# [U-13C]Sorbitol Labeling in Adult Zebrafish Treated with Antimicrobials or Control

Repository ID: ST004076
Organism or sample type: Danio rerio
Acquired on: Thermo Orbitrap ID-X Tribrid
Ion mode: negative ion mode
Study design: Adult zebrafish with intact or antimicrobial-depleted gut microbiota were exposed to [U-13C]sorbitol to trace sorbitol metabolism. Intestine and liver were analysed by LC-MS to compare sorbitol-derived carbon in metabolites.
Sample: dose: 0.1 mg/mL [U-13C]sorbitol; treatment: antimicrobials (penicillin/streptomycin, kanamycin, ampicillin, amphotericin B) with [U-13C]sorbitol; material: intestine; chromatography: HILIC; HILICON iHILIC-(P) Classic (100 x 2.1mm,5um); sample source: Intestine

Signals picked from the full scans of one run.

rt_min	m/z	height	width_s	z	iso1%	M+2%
5.20	115.040	3.3e3	4	-	-	-
5.21	134.895	8.7e3	17	-	-	-
5.21	280.104	7.6e3	15	1	14	-
5.22	147.045	9.3e3	3	-	-	-
5.22	78.959	7.0e3	4	-	-	-
5.22	304.151	5.0e3	10	-	-	-
5.23	156.991	1.1e4	9	1	6	-
5.23	147.030	5.5e3	11	-	-	-
5.23	391.065	4.0e3	7	-	-	-
5.23	125.001	3.9e3	7	-	-	-
5.23	420.128	3.7e3	7	-	-	-
5.25	125.900	1.9e4	15	-	-	-
5.25	399.083	3.7e3	5	-	-	-
5.25	121.031	3.4e3	6	-	-	-
5.26	284.015	6.5e3	8	-	-	-
5.26	201.025	4.4e3	12	-	-	-
5.27	78.959	5.3e3	6	-	-	-
5.28	203.103	4.1e3	7	-	-	-
5.28	281.040	3.8e3	7	-	-	-
5.29	182.989	8.2e4	24	-	-	-
5.29	120.038	2.0e4	13	-	-	-
5.29	75.009	3.9e3	7	-	-	-
5.29	118.993	3.5e3	12	-	-	-
5.30	217.003	2.5e4	13	-	-	-
5.30	121.029	5.8e3	21	-	-	-
5.30	134.866	5.3e3	9	-	-	-
5.30	221.093	4.7e3	8	-	-	-
5.30	217.084	4.2e3	6	1	24	-
5.31	125.900	1.7e4	8	-	-	-
5.31	187.109	1.3e4	10	1	6	-
5.31	248.975	4.0e3	18	-	-	-
5.31	238.075	3.8e3	5	-	-	-
5.31	152.002	3.7e3	7	-	-	-
5.32	217.083	7.9e3	5	1	13	-
5.32	201.113	4.9e3	9	-	-	-
5.32	131.035	4.4e3	14	-	-	-
5.32	147.030	3.9e3	6	-	-	-
5.33	346.133	8.1e3	5	1	19	-
5.33	285.080	5.5e3	7	-	-	-
5.34	103.040	4.8e4	8	-	-	-
5.34	116.035	1.2e4	5	-	-	-
5.34	364.052	7.5e3	6	1	15	-
5.34	121.031	7.0e3	4	-	-	-
5.36	133.050	4.2e3	6	-	-	-
5.37	189.077	2.0e4	5	1	7	-
5.37	130.092	5.9e3	12	-	-	-
5.37	156.992	4.6e3	8	-	-	-
5.37	354.083	4.2e3	10	-	-	-
5.37	308.117	3.3e3	6	-	-	-
5.38	127.077	8.4e4	5	1	3	-
5.38	121.031	1.6e4	2	-	-	-
5.40	127.898	3.3e3	11	-	-	-
5.40	87.009	3.2e3	5	-	-	-
5.41	191.019	1.2e4	6	-	-	-
5.41	226.075	4.1e3	10	-	-	-
5.42	199.097	5.6e3	7	-	-	-
5.43	129.019	7.6e3	7	-	-	-
5.43	112.052	4.7e3	3	-	-	-
5.44	121.031	6.5e4	4	-	-	-
5.44	145.050	1.2e4	5	-	-	-
5.44	172.071	3.2e3	2	-	-	-
5.45	120.038	1.1e4	8	-	-	-
5.46	209.968	4.7e3	8	-	-	-
5.46	79.957	3.9e3	10	-	-	-
5.46	104.021	3.6e3	4	-	-	-
5.46	280.979	3.3e3	3	-	-	-
5.47	126.987	7.1e3	9	-	-	-
5.48	302.099	2.9e4	8	1	7	-
5.49	125.900	1.5e4	5	-	-	-
5.49	175.024	8.5e3	5	-	-	-
5.49	280.978	3.9e3	7	-	-	-
5.49	281.248	3.3e3	31	-	-	-
5.50	180.052	1.2e4	9	-	-	-
5.50	247.093	7.9e3	10	-	-	-
5.50	118.993	7.1e3	29	-	-	-
5.52	114.936	1.3e4	11	-	-	-
5.52	147.030	3.7e3	4	-	-	-
5.52	144.030	3.2e3	11	-	-	-
5.53	94.981	6.1e4	8	-	-	-
5.54	328.045	8.9e3	7	-	-	-
5.54	151.043	3.8e3	18	-	-	-
5.54	279.084	3.3e3	9	-	-	-
5.55	123.902	5.4e4	41	-	-	-
5.56	94.981	7.2e4	27	-	-	-
5.56	181.037	2.0e4	10	1	6	-
5.56	116.935	4.3e3	6	-	-	-
5.56	75.009	3.9e3	8	-	-	-
5.57	114.936	1.4e4	10	-	-	-
5.57	112.987	7.9e3	5	-	-	-
5.57	155.005	3.9e3	16	-	-	-
5.58	141.020	6.8e3	24	-	-	-
5.58	169.098	4.6e3	41	-	-	-
5.58	133.015	3.8e3	8	-	-	-
5.58	155.005	3.2e3	10	-	-	-
5.59	187.098	4.8e4	5	1	6	-
5.59	270.101	1.8e4	34	-	-	-
5.59	153.030	8.6e3	13	-	-	-
5.59	166.054	3.5e3	14	-	-	-
5.60	165.038	1.0e4	17	-	-	-
5.62	322.114	6.5e3	8	1	24	-
